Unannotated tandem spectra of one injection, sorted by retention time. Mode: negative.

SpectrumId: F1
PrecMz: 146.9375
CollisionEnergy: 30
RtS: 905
peaks:
  - {mz: 102.9477, y: 100}
  - {mz: 87.9240, y: 59}
  - {mz: 90.9315, y: 17}
  - {mz: 60.9104, y: 11}

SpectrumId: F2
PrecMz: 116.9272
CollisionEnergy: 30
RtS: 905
peaks:
  - {mz: 116.9277, y: 100}
  - {mz: 99.9246, y: 15}
  - {mz: 73.0279, y: 6}
  - {mz: 63.9714, y: 2}
  - {mz: 64.9373, y: 2}
  - {mz: 54.9986, y: 2}

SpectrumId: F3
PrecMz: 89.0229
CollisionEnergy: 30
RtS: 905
peaks:
  - {mz: 89.0227, y: 100}
  - {mz: 71.4344, y: 13}
  - {mz: 78.5730, y: 5}

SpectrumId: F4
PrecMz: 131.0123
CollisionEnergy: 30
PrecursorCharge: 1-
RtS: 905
peaks:
  - {mz: 115.9197, y: 100}
  - {mz: 131.0126, y: 98}
  - {mz: 66.9738, y: 59}

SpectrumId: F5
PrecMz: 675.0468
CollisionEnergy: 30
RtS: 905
peaks:
  - {mz: 490.9974, y: 100}
  - {mz: 511.0101, y: 97}
  - {mz: 635.0190, y: 89}
  - {mz: 555.0131, y: 89}
  - {mz: 575.0090, y: 68}
  - {mz: 470.9913, y: 59}
  - {mz: 614.9994, y: 55}
  - {mz: 529.0142, y: 51}
  - {mz: 655.0135, y: 47}
  - {mz: 489.0016, y: 47}

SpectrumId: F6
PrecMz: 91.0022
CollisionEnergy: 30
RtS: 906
peaks:
  - {mz: 70.9183, y: 100}
  - {mz: 79.4732, y: 42}
  - {mz: 63.2162, y: 41}

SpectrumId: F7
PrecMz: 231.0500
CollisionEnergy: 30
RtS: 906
peaks:
  - {mz: 231.0490, y: 100}
  - {mz: 210.9998, y: 6}
  - {mz: 99.9246, y: 6}
  - {mz: 86.0087, y: 5}
  - {mz: 115.9197, y: 5}
  - {mz: 190.9920, y: 5}
  - {mz: 87.0054, y: 4}
  - {mz: 144.9229, y: 3}
  - {mz: 143.9515, y: 3}
  - {mz: 202.8865, y: 3}

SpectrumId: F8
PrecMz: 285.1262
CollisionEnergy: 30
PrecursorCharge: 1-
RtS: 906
peaks:
  - {mz: 285.1265, y: 100}
  - {mz: 78.9577, y: 32}
  - {mz: 264.9881, y: 13}
  - {mz: 267.1949, y: 11}
  - {mz: 244.9827, y: 8}
  - {mz: 172.9994, y: 7}
  - {mz: 93.0332, y: 5}
  - {mz: 216.9880, y: 4}
  - {mz: 59.0122, y: 3}
  - {mz: 223.2063, y: 2}

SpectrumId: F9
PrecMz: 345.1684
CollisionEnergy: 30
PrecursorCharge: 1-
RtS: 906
peaks:
  - {mz: 299.1640, y: 100}
  - {mz: 277.1814, y: 67}
  - {mz: 300.1680, y: 10}
  - {mz: 304.9793, y: 7}
  - {mz: 278.1859, y: 6}
  - {mz: 327.0495, y: 4}
  - {mz: 78.9576, y: 4}
  - {mz: 301.0529, y: 3}
  - {mz: 328.0448, y: 3}
  - {mz: 59.0122, y: 3}

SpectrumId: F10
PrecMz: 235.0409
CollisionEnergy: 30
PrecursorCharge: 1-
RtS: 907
peaks:
  - {mz: 103.0000, y: 100}
  - {mz: 218.0317, y: 41}
  - {mz: 217.0334, y: 33}
  - {mz: 214.9923, y: 32}
  - {mz: 189.0341, y: 31}
  - {mz: 69.8905, y: 26}
  - {mz: 102.0038, y: 19}
  - {mz: 235.0440, y: 14}
  - {mz: 194.9867, y: 14}
  - {mz: 188.0399, y: 13}

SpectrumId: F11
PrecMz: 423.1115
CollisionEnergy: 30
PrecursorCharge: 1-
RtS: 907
peaks:
  - {mz: 333.1185, y: 100}
  - {mz: 377.1066, y: 31}
  - {mz: 158.9365, y: 22}
  - {mz: 298.9937, y: 9}
  - {mz: 334.1199, y: 9}
  - {mz: 402.9743, y: 9}
  - {mz: 114.9480, y: 7}
  - {mz: 316.9826, y: 7}
  - {mz: 59.0122, y: 7}
  - {mz: 382.9815, y: 7}

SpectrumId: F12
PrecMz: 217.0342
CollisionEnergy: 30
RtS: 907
peaks:
  - {mz: 217.0335, y: 100}
  - {mz: 172.0279, y: 8}
  - {mz: 86.0087, y: 6}
  - {mz: 87.0053, y: 4}
  - {mz: 200.0204, y: 3}
  - {mz: 171.0307, y: 2}
  - {mz: 144.0318, y: 2}
  - {mz: 199.0228, y: 2}
  - {mz: 197.0037, y: 1}
  - {mz: 59.0122, y: 1}

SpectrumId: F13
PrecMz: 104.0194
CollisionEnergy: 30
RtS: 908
peaks:
  - {mz: 72.0348, y: 100}

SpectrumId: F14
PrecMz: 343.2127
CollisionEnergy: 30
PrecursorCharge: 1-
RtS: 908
peaks:
  - {mz: 83.0489, y: 100}
  - {mz: 215.1653, y: 80}
  - {mz: 343.2148, y: 75}
  - {mz: 199.0068, y: 65}
  - {mz: 145.0488, y: 45}
  - {mz: 127.0388, y: 11}
  - {mz: 325.2014, y: 10}
  - {mz: 311.1340, y: 9}
  - {mz: 322.9924, y: 8}
  - {mz: 281.2125, y: 8}

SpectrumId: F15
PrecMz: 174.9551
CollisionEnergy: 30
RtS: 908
peaks:
  - {mz: 146.9596, y: 100}
  - {mz: 174.9559, y: 14}
  - {mz: 160.9763, y: 10}
  - {mz: 118.9650, y: 8}
  - {mz: 154.9915, y: 4}

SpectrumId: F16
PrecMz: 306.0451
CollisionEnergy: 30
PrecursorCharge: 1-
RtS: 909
peaks:
  - {mz: 175.0196, y: 100}
  - {mz: 174.0226, y: 86}
  - {mz: 288.0345, y: 67}
  - {mz: 287.0402, y: 24}
  - {mz: 289.0282, y: 23}
  - {mz: 262.0389, y: 18}
  - {mz: 131.0126, y: 18}
  - {mz: 244.0264, y: 14}
  - {mz: 266.9827, y: 13}
  - {mz: 173.0271, y: 12}

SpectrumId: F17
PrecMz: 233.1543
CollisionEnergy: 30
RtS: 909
peaks:
  - {mz: 233.1552, y: 100}
  - {mz: 103.0001, y: 7}
  - {mz: 102.0039, y: 7}
  - {mz: 188.0377, y: 3}
  - {mz: 87.0054, y: 3}
  - {mz: 101.0212, y: 2}
  - {mz: 192.9904, y: 1}
  - {mz: 204.9886, y: 1}
  - {mz: 187.0436, y: 1}
  - {mz: 89.0036, y: 1}

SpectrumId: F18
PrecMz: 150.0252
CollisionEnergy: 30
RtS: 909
peaks:
  - {mz: 105.0161, y: 100}
  - {mz: 104.0198, y: 60}
  - {mz: 131.0124, y: 18}
  - {mz: 130.0156, y: 12}
  - {mz: 92.9278, y: 8}
  - {mz: 94.9247, y: 3}
  - {mz: 91.9198, y: 3}
  - {mz: 68.9944, y: 3}
  - {mz: 78.9982, y: 2}
  - {mz: 102.9990, y: 2}

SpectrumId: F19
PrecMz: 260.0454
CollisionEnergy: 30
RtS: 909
peaks:
  - {mz: 130.0156, y: 100}
  - {mz: 129.0201, y: 55}
  - {mz: 131.0126, y: 28}
  - {mz: 217.0334, y: 27}
  - {mz: 243.0315, y: 15}
  - {mz: 216.0386, y: 9}
  - {mz: 260.0473, y: 9}
  - {mz: 242.0351, y: 8}
  - {mz: 218.0313, y: 8}
  - {mz: 128.0239, y: 5}

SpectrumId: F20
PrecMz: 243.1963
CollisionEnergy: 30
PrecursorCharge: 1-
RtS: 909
peaks:
  - {mz: 243.1969, y: 100}
  - {mz: 174.9559, y: 13}
  - {mz: 225.1477, y: 11}
  - {mz: 146.9600, y: 6}
  - {mz: 181.1591, y: 4}
  - {mz: 222.9976, y: 3}
  - {mz: 226.1514, y: 3}
  - {mz: 202.9934, y: 3}
  - {mz: 182.9860, y: 2}
  - {mz: 92.9941, y: 2}

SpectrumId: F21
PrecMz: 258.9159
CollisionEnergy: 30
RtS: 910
peaks:
  - {mz: 146.9377, y: 100}
  - {mz: 129.0202, y: 90}
  - {mz: 130.0156, y: 74}
  - {mz: 174.9979, y: 30}
  - {mz: 102.9476, y: 27}
  - {mz: 216.0392, y: 26}
  - {mz: 128.0237, y: 21}
  - {mz: 154.9920, y: 17}
  - {mz: 242.0355, y: 17}
  - {mz: 217.0335, y: 14}

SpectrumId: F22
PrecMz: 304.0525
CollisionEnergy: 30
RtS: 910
peaks:
  - {mz: 174.0227, y: 100}
  - {mz: 173.0272, y: 74}
  - {mz: 287.0402, y: 65}
  - {mz: 286.0417, y: 46}
  - {mz: 261.0410, y: 24}
  - {mz: 175.0191, y: 19}
  - {mz: 264.9890, y: 14}
  - {mz: 172.0301, y: 12}
  - {mz: 130.0156, y: 11}
  - {mz: 260.0471, y: 11}

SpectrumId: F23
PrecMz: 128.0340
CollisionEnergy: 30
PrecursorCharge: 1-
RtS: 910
peaks:
  - {mz: 128.0332, y: 100}
  - {mz: 71.5186, y: 31}
  - {mz: 115.4582, y: 23}
  - {mz: 110.6514, y: 20}
  - {mz: 76.9389, y: 20}

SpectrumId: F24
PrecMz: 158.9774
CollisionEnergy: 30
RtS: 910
peaks:
  - {mz: 131.0127, y: 100}
  - {mz: 130.0157, y: 38}
  - {mz: 114.9876, y: 18}
  - {mz: 102.9870, y: 11}
  - {mz: 86.9923, y: 5}
  - {mz: 92.9941, y: 5}
  - {mz: 116.9277, y: 4}
  - {mz: 97.0647, y: 4}
  - {mz: 131.9838, y: 3}
  - {mz: 68.9944, y: 3}

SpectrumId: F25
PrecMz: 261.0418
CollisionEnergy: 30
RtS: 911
peaks:
  - {mz: 130.0156, y: 100}
  - {mz: 131.0126, y: 58}
  - {mz: 129.0201, y: 25}
  - {mz: 218.0315, y: 25}
  - {mz: 217.0334, y: 18}
  - {mz: 261.0404, y: 11}
  - {mz: 243.0314, y: 10}
  - {mz: 244.0263, y: 9}
  - {mz: 216.0369, y: 3}
  - {mz: 219.0270, y: 2}

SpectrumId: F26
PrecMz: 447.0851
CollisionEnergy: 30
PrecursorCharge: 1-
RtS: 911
peaks:
  - {mz: 421.1054, y: 100}
  - {mz: 447.0835, y: 83}
  - {mz: 422.1071, y: 17}
  - {mz: 381.1105, y: 12}
  - {mz: 435.1173, y: 11}
  - {mz: 340.9824, y: 5}
  - {mz: 426.9853, y: 4}
  - {mz: 439.1129, y: 4}
  - {mz: 379.0943, y: 4}
  - {mz: 406.9796, y: 3}

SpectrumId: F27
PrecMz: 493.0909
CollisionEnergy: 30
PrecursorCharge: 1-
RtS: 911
peaks:
  - {mz: 447.0834, y: 100}
  - {mz: 421.1029, y: 29}
  - {mz: 465.0832, y: 26}
  - {mz: 452.9838, y: 22}
  - {mz: 448.0871, y: 20}
  - {mz: 412.9810, y: 18}
  - {mz: 432.9868, y: 16}
  - {mz: 472.9949, y: 12}
  - {mz: 425.1006, y: 10}
  - {mz: 392.9762, y: 9}

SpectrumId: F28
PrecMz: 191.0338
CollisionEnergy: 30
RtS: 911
peaks:
  - {mz: 102.9475, y: 100}
  - {mz: 146.9377, y: 34}
  - {mz: 103.9183, y: 6}
  - {mz: 87.9240, y: 5}
  - {mz: 58.9933, y: 3}
  - {mz: 130.0157, y: 2}

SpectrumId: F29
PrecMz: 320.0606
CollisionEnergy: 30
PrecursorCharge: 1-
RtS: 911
peaks:
  - {mz: 175.0196, y: 100}
  - {mz: 174.0230, y: 95}
  - {mz: 302.0511, y: 78}
  - {mz: 189.0348, y: 55}
  - {mz: 188.0375, y: 46}
  - {mz: 288.0346, y: 43}
  - {mz: 301.0529, y: 31}
  - {mz: 131.0126, y: 31}
  - {mz: 303.0445, y: 29}
  - {mz: 289.0294, y: 28}

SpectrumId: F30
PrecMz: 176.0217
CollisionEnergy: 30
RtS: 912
peaks:
  - {mz: 146.9596, y: 100}
  - {mz: 113.0009, y: 17}
  - {mz: 92.9940, y: 15}
  - {mz: 160.9763, y: 11}
  - {mz: 131.0126, y: 7}
  - {mz: 118.9651, y: 7}
  - {mz: 130.0156, y: 6}
  - {mz: 147.9634, y: 6}
  - {mz: 176.0211, y: 5}
  - {mz: 154.9919, y: 3}

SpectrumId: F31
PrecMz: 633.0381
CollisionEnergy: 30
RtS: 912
peaks:
  - {mz: 449.0011, y: 100}
  - {mz: 469.0101, y: 66}
  - {mz: 552.9973, y: 65}
  - {mz: 428.9925, y: 63}
  - {mz: 532.9950, y: 56}
  - {mz: 512.9880, y: 53}
  - {mz: 613.0079, y: 50}
  - {mz: 408.9884, y: 49}
  - {mz: 593.0113, y: 40}
  - {mz: 573.0002, y: 39}

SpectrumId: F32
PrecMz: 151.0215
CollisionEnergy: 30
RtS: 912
peaks:
  - {mz: 105.0161, y: 100}
  - {mz: 104.0198, y: 18}
  - {mz: 131.0129, y: 10}
  - {mz: 92.9278, y: 6}
  - {mz: 94.9247, y: 4}
  - {mz: 130.0156, y: 3}
  - {mz: 91.9198, y: 2}

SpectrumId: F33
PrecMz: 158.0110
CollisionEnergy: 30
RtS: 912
peaks:
  - {mz: 131.0127, y: 100}
  - {mz: 130.0157, y: 96}
  - {mz: 158.0111, y: 22}
  - {mz: 114.9878, y: 18}
  - {mz: 102.9873, y: 13}
  - {mz: 129.0202, y: 8}
  - {mz: 86.9923, y: 6}
  - {mz: 144.9974, y: 5}
  - {mz: 92.9941, y: 5}
  - {mz: 113.0592, y: 4}

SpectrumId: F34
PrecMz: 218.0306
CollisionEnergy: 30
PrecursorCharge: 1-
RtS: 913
peaks:
  - {mz: 218.0315, y: 100}
  - {mz: 87.0054, y: 6}
  - {mz: 173.0230, y: 5}
  - {mz: 172.0277, y: 5}
  - {mz: 86.0086, y: 2}
  - {mz: 200.0192, y: 2}
  - {mz: 145.0287, y: 2}
  - {mz: 201.0164, y: 1}
  - {mz: 144.0318, y: 1}
  - {mz: 198.9989, y: 1}

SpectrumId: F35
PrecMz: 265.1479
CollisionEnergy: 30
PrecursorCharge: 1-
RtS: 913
peaks:
  - {mz: 265.1486, y: 100}
  - {mz: 96.9587, y: 19}
  - {mz: 112.9841, y: 8}
  - {mz: 219.0284, y: 8}
  - {mz: 131.0128, y: 7}
  - {mz: 247.0222, y: 7}
  - {mz: 103.0004, y: 7}
  - {mz: 244.9837, y: 7}
  - {mz: 175.0199, y: 6}
  - {mz: 133.0167, y: 4}

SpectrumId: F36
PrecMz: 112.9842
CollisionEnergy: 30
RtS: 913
peaks:
  - {mz: 68.9944, y: 100}
  - {mz: 70.3830, y: 10}
  - {mz: 112.9840, y: 6}

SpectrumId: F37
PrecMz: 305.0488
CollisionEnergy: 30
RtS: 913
peaks:
  - {mz: 174.0225, y: 100}
  - {mz: 287.0399, y: 48}
  - {mz: 175.0197, y: 47}
  - {mz: 288.0345, y: 43}
  - {mz: 173.0272, y: 42}
  - {mz: 262.0403, y: 14}
  - {mz: 264.9869, y: 13}
  - {mz: 244.9828, y: 12}
  - {mz: 261.0405, y: 12}
  - {mz: 131.0125, y: 11}

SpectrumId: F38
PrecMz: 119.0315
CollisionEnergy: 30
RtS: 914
peaks:
  - {mz: 71.2172, y: 100}
  - {mz: 59.6730, y: 45}
  - {mz: 60.2335, y: 44}
  - {mz: 54.8997, y: 39}
  - {mz: 61.9614, y: 39}

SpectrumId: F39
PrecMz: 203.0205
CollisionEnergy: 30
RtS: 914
peaks:
  - {mz: 158.0113, y: 100}
  - {mz: 157.0138, y: 29}
  - {mz: 130.0156, y: 19}
  - {mz: 129.0202, y: 6}
  - {mz: 159.9547, y: 4}
  - {mz: 182.9862, y: 2}

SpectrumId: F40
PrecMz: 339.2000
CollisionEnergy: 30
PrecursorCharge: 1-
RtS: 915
peaks:
  - {mz: 339.1978, y: 100}
  - {mz: 146.9382, y: 4}
  - {mz: 298.9922, y: 4}
  - {mz: 278.9849, y: 3}
  - {mz: 61.9868, y: 3}
  - {mz: 254.9871, y: 2}
  - {mz: 318.9833, y: 2}
  - {mz: 290.9875, y: 1}
  - {mz: 232.9830, y: 1}
  - {mz: 152.9030, y: 1}

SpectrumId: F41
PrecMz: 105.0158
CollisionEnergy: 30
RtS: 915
peaks:
  - {mz: 70.5471, y: 100}
  - {mz: 94.6280, y: 25}
  - {mz: 90.8739, y: 23}
  - {mz: 68.3205, y: 23}
  - {mz: 79.4074, y: 21}
  - {mz: 69.8459, y: 21}

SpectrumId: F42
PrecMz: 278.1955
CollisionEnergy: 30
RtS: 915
peaks:
  - {mz: 234.1850, y: 100}
  - {mz: 235.1909, y: 29}

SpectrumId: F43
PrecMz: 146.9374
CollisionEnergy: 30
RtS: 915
peaks:
  - {mz: 102.9471, y: 100}
  - {mz: 87.9241, y: 47}
  - {mz: 90.9323, y: 11}

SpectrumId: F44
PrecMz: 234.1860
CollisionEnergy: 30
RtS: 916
peaks:
  - {mz: 234.1851, y: 100}
  - {mz: 103.0000, y: 3}
  - {mz: 102.0038, y: 1}
  - {mz: 188.0398, y: 1}
  - {mz: 189.0366, y: 1}
  - {mz: 214.9954, y: 1}

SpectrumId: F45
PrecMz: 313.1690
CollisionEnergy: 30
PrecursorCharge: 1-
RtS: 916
peaks:
  - {mz: 234.1850, y: 100}
  - {mz: 91.0203, y: 91}
  - {mz: 75.0070, y: 35}
  - {mz: 277.1935, y: 25}
  - {mz: 255.2345, y: 10}
  - {mz: 235.1876, y: 9}
  - {mz: 295.2280, y: 7}
  - {mz: 292.9798, y: 6}
  - {mz: 71.0721, y: 5}
  - {mz: 252.9869, y: 4}

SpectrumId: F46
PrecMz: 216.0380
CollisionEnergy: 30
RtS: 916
peaks:
  - {mz: 216.0390, y: 100}
  - {mz: 86.0087, y: 10}
  - {mz: 171.0307, y: 6}
  - {mz: 199.0229, y: 5}
  - {mz: 87.0054, y: 5}
  - {mz: 197.0037, y: 2}
  - {mz: 152.9963, y: 2}
  - {mz: 85.0127, y: 2}
  - {mz: 143.0352, y: 2}
  - {mz: 111.0066, y: 2}

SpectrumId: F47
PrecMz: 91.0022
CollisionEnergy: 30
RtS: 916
peaks:
  - {mz: 71.7135, y: 100}
  - {mz: 52.2911, y: 62}
  - {mz: 76.1626, y: 59}
  - {mz: 63.6412, y: 58}
  - {mz: 60.0058, y: 57}

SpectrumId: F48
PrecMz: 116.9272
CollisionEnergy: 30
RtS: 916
peaks:
  - {mz: 116.9277, y: 100}
  - {mz: 99.9246, y: 19}
  - {mz: 73.0279, y: 7}
  - {mz: 63.9151, y: 3}

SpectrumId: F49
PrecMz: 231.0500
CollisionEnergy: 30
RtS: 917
peaks:
  - {mz: 231.0488, y: 100}
  - {mz: 210.9998, y: 7}
  - {mz: 190.9911, y: 7}
  - {mz: 115.9196, y: 6}
  - {mz: 86.0087, y: 5}
  - {mz: 87.0054, y: 5}
  - {mz: 99.9246, y: 4}
  - {mz: 182.9860, y: 3}
  - {mz: 202.8865, y: 3}
  - {mz: 102.0039, y: 2}

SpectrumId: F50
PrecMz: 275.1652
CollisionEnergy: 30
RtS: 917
peaks:
  - {mz: 275.1660, y: 100}
  - {mz: 231.1756, y: 22}
  - {mz: 130.0157, y: 21}
  - {mz: 131.0126, y: 11}
  - {mz: 144.0318, y: 9}
  - {mz: 145.0288, y: 6}
  - {mz: 232.0480, y: 5}
  - {mz: 129.0190, y: 5}
  - {mz: 231.0488, y: 3}
  - {mz: 143.0353, y: 2}

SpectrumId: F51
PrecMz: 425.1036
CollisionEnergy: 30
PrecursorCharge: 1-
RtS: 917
peaks:
  - {mz: 381.1115, y: 100}
  - {mz: 425.1006, y: 45}
  - {mz: 382.1154, y: 14}

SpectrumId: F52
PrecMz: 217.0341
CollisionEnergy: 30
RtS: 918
peaks:
  - {mz: 217.0335, y: 100}
  - {mz: 172.0276, y: 8}
  - {mz: 86.0087, y: 6}
  - {mz: 87.0052, y: 5}
  - {mz: 200.0193, y: 3}
  - {mz: 171.0307, y: 2}
  - {mz: 199.0228, y: 2}
  - {mz: 144.0318, y: 1}
  - {mz: 143.0352, y: 1}
  - {mz: 197.0037, y: 1}

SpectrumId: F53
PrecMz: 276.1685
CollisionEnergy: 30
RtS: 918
peaks:
  - {mz: 234.1851, y: 100}
  - {mz: 276.1689, y: 7}
  - {mz: 231.1754, y: 6}
  - {mz: 131.0124, y: 5}
  - {mz: 130.0154, y: 4}
  - {mz: 145.0285, y: 2}

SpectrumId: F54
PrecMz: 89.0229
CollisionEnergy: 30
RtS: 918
peaks:
  - {mz: 89.0229, y: 100}
  - {mz: 76.0605, y: 10}
  - {mz: 51.6043, y: 9}

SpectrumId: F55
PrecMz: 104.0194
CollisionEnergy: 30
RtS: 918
peaks:
  - {mz: 87.9240, y: 100}
  - {mz: 71.3817, y: 93}
  - {mz: 100.6610, y: 73}
  - {mz: 79.1115, y: 73}
  - {mz: 65.2406, y: 68}

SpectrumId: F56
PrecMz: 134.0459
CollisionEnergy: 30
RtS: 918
peaks:
  - {mz: 134.0456, y: 100}
  - {mz: 107.0352, y: 12}
  - {mz: 100.8289, y: 5}
  - {mz: 61.5750, y: 5}
  - {mz: 72.3105, y: 5}

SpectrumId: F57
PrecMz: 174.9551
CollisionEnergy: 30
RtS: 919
peaks:
  - {mz: 146.9596, y: 100}
  - {mz: 174.9559, y: 13}
  - {mz: 160.9762, y: 11}
  - {mz: 118.9651, y: 8}
  - {mz: 154.9916, y: 3}
  - {mz: 147.9634, y: 2}

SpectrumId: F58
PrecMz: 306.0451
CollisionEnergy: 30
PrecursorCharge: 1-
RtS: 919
peaks:
  - {mz: 175.0198, y: 100}
  - {mz: 174.0226, y: 88}
  - {mz: 288.0342, y: 71}
  - {mz: 289.0285, y: 21}
  - {mz: 131.0125, y: 20}
  - {mz: 262.0388, y: 19}
  - {mz: 287.0393, y: 17}
  - {mz: 130.0155, y: 13}
  - {mz: 173.0275, y: 11}
  - {mz: 263.0359, y: 11}

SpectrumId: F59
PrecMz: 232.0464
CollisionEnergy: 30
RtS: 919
peaks:
  - {mz: 232.0481, y: 100}
  - {mz: 87.0053, y: 5}
  - {mz: 102.0039, y: 4}
  - {mz: 99.9246, y: 3}
  - {mz: 86.0087, y: 3}
  - {mz: 101.0212, y: 3}
  - {mz: 115.9196, y: 2}
  - {mz: 144.9229, y: 2}
  - {mz: 103.0000, y: 2}
  - {mz: 212.9965, y: 2}

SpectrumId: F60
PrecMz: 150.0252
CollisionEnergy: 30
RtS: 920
peaks:
  - {mz: 105.0162, y: 100}
  - {mz: 104.0189, y: 63}
  - {mz: 131.0125, y: 21}
  - {mz: 130.0160, y: 14}
  - {mz: 92.9278, y: 9}
  - {mz: 78.9989, y: 4}
  - {mz: 91.9307, y: 2}

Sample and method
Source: Homo sapiens
Instrument: Agilent 6545 QTOF
Genotype: control (empty vector)
Strain: MDA-MB-231
Material: breast cancer cells
Extract: 80% methanol
This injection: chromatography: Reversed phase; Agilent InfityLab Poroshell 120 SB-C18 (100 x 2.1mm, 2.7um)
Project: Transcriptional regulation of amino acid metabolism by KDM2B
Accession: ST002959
